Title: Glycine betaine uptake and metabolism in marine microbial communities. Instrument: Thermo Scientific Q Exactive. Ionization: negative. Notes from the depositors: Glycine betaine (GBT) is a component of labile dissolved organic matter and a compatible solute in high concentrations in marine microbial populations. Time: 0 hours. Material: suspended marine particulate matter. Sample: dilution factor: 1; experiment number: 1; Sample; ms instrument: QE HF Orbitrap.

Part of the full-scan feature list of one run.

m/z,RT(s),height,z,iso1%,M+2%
137.0234,134,1.6e5,-,-,-
325.1847,134,1.1e5,-,-,-
180.0328,135,3.1e5,-,-,-
227.8740,135,2.0e5,-,-,-
201.1489,136,2.6e5,-,-,-
173.1174,136,1.9e5,-,-,-
63.9994,136,1.8e5,-,-,-
92.0242,137,9.6e5,-,-,-
148.0506,137,6.9e5,-,-,-
123.0665,137,3.2e5,-,-,-
160.0619,137,1.8e5,-,-,-
171.0111,137,1.4e5,-,-,-
128.0341,137,1.4e5,-,-,-
115.0389,137,1.2e5,-,-,-
167.0568,137,1.1e5,-,-,-
94.0286,137,1.0e5,-,-,-
157.0510,139,1.1e6,-,-,-
186.0778,139,8.9e5,-,-,-
147.0666,139,7.8e5,-,-,-
146.0714,139,4.8e5,-,-,-
135.0302,139,1.4e5,-,-,-
242.1761,140,2.0e5,-,-,-
171.1018,141,3.4e5,-,-,-
193.0500,141,2.4e5,-,-,-
149.0598,142,3.0e5,-,-,-
61.0032,142,2.8e5,-,-,-
154.0864,142,2.3e5,-,-,-
383.0958,142,1.8e5,-,-,-
61.1146,142,8.6e5,-,-,-
60.8693,142,8.3e5,-,-,-
138.0186,142,1.9e5,-,-,-
327.2291,143,1.7e5,-,-,-
60.9740,143,1.6e5,-,-,-
87.0075,143,1.6e5,-,-,-
183.0668,144,4.8e5,-,-,-
227.8690,144,2.1e5,-,-,-
123.0551,145,6.7e5,-,-,-
110.0347,145,4.7e5,-,-,-
560.8756,145,2.1e5,-,-,-
296.1420,145,1.1e5,-,-,-
187.1332,146,2.2e5,-,-,-
325.1848,146,1.6e5,-,-,-
172.0620,148,1.0e6,-,-,-
175.0617,148,9.9e5,-,-,-
144.0557,148,9.8e5,-,-,-
90.0085,148,9.5e5,-,-,-
146.0713,148,8.3e5,-,-,-
198.0779,148,8.2e5,-,-,-
173.0823,148,8.1e5,-,-,-
161.0823,148,7.5e5,-,-,-
189.0774,148,7.0e5,-,-,-
131.0702,148,6.8e5,-,-,-
202.0729,148,6.3e5,-,-,-
135.0665,148,6.2e5,-,-,-
162.0775,148,6.2e5,-,-,-
65.9972,148,6.1e5,-,-,-
116.0242,148,6.1e5,-,-,-
108.0191,148,6.0e5,-,-,-
184.0621,148,5.9e5,-,-,-
67.0289,148,5.9e5,-,-,-
121.0395,148,5.7e5,-,-,-
119.0603,148,5.5e5,-,-,-
225.0890,148,5.4e5,-,-,-
160.0619,148,5.4e5,-,-,-
185.0824,148,5.2e5,-,-,-
160.0507,148,4.5e5,-,-,-
156.0557,148,4.3e5,-,-,-
191.0933,148,4.1e5,-,-,-
188.0932,148,3.9e5,-,-,-
117.0193,148,3.6e5,-,-,-
173.0459,148,3.6e5,-,-,-
165.0773,148,3.2e5,-,-,-
203.0932,148,3.2e5,-,-,-
169.0078,148,2.9e5,-,-,-
135.0301,148,2.8e5,-,-,-
239.1056,148,2.4e5,-,-,-
124.0505,149,1.0e6,-,-,-
138.0662,149,1.0e6,-,-,-
162.0663,149,9.3e5,-,-,-
134.0712,149,7.9e5,-,-,-
95.0238,149,7.4e5,-,-,-
97.0395,149,7.0e5,-,-,-
96.0555,149,6.7e5,-,-,-
108.0555,149,6.5e5,-,-,-
149.0458,149,6.4e5,-,-,-
123.0664,149,5.9e5,-,-,-
93.0081,149,5.3e5,-,-,-
161.0460,149,5.3e5,-,-,-
125.0344,149,4.4e5,-,-,-
111.0188,149,3.5e5,-,-,-
69.0081,149,2.8e5,-,-,-
94.0285,149,2.1e5,-,-,-
74.0234,150,2.0e5,-,-,-
95.9789,150,1.7e5,-,-,-
227.2013,150,1.2e5,-,-,-
239.1125,150,1.1e5,-,-,-
61.0165,151,9.4e5,-,-,-
159.1018,151,1.8e5,-,-,-
61.9911,151,1.4e5,-,-,-
281.1609,151,1.3e5,-,-,-
